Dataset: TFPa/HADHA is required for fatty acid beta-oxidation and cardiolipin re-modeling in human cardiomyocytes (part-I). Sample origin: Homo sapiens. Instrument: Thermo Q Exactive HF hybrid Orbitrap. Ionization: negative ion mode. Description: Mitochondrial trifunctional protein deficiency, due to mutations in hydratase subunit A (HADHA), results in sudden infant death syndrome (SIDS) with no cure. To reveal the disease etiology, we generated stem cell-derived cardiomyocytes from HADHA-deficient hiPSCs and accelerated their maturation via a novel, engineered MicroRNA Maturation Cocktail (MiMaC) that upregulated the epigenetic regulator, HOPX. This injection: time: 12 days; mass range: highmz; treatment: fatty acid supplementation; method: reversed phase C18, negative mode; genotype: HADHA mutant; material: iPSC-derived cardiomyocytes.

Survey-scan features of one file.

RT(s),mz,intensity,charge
750,1278.3768,1.8e5,1
750,1342.3807,5.1e4,-
750,1344.3851,3.5e4,-
750,1374.3947,3.2e4,1
750,1281.3887,2.8e4,-
750,1394.2942,2.6e4,1
751,1343.3869,3.9e4,-
751,1545.2605,3.3e4,-
752,1321.4272,1.7e5,1
752,1370.4106,6.1e4,1
752,1438.4846,5.5e4,1
752,1411.4542,5.0e4,1
752,1398.4416,4.7e4,1
752,1452.4981,3.8e4,-
752,1424.4668,3.8e4,1
752,1357.3989,3.0e4,1
752,1796.9578,2.8e4,1
752,1388.4118,2.7e4,1
752,1810.9729,2.7e4,-
752,1422.4940,2.2e4,1
753,1320.4237,1.7e5,-
753,1384.4256,4.2e4,1
753,1453.5011,4.0e4,-
753,1811.9756,3.9e4,1
753,1440.4899,3.7e4,-
753,1416.4428,2.9e4,1
753,1430.4604,2.6e4,1
754,1466.5156,3.1e4,1
754,1362.4704,1.3e5,-
754,1480.5320,4.3e4,-
754,1413.4632,3.3e4,-
755,1454.5045,3.6e4,-
755,1363.4740,1.3e5,1
755,1481.5354,4.3e4,-
755,1494.5452,3.1e4,1
755,1458.4890,2.5e4,1
755,1414.4584,2.4e4,-
755,1426.4709,3.8e4,1
755,1508.5635,3.0e4,-
756,1455.5090,2.6e4,1
